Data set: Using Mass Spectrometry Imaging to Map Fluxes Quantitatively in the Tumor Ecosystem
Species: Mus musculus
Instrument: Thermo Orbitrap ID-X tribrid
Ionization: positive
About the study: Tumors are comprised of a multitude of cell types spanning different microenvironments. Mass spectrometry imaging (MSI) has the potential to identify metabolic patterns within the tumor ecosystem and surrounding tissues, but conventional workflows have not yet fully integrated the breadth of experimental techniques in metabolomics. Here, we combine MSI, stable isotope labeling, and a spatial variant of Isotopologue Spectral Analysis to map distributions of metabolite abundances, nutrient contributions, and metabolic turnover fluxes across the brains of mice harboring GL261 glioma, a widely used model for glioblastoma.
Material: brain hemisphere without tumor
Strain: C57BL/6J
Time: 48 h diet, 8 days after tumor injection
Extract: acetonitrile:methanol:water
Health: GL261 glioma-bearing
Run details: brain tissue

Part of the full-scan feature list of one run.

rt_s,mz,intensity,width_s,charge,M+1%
14,173.478,4.9e3,14,-,-
25,202.078,4.8e3,19,-,-
35,93.040,4.9e4,9,-,-
35,127.073,3.4e4,6,-,-
35,122.095,2.7e4,8,-,-
35,88.112,1.4e4,8,-,-
35,144.980,1.2e4,9,-,-
35,158.154,1.0e4,9,-,-
35,93.039,9.1e3,8,-,-
35,123.080,8.4e3,6,-,-
35,92.033,8.2e3,9,-,-
35,202.228,7.3e3,8,-,-
35,104.036,7.0e3,9,-,-
35,163.133,6.8e3,9,-,-
35,80.037,6.0e3,8,-,-
35,118.123,5.3e3,8,-,-
35,151.096,3.4e3,8,-,-
37,194.085,3.8e4,8,-,-
37,665.583,3.0e4,8,1,37
37,190.107,1.5e4,8,-,-
37,332.331,1.4e4,9,-,-
37,202.180,1.2e4,8,-,-
37,268.104,1.2e4,9,-,-
37,304.300,1.0e4,9,-,-
37,550.629,8.8e3,8,-,-
37,116.143,8.6e3,8,-,-
37,226.180,7.3e3,8,-,-
37,105.044,7.2e3,9,-,-
37,145.134,5.9e3,9,-,-
37,83.060,5.8e3,9,-,-
37,93.034,5.7e3,8,-,-
37,116.071,4.7e3,8,-,-
37,193.134,4.7e3,9,-,-
37,488.358,4.3e3,7,-,-
37,206.154,3.9e3,8,-,-
37,195.123,3.7e3,9,-,-
44,79.041,4.5e4,5,-,-
46,744.591,5.0e4,17,-,-
46,81.395,4.9e4,13,-,-
46,81.619,3.8e4,20,-,-
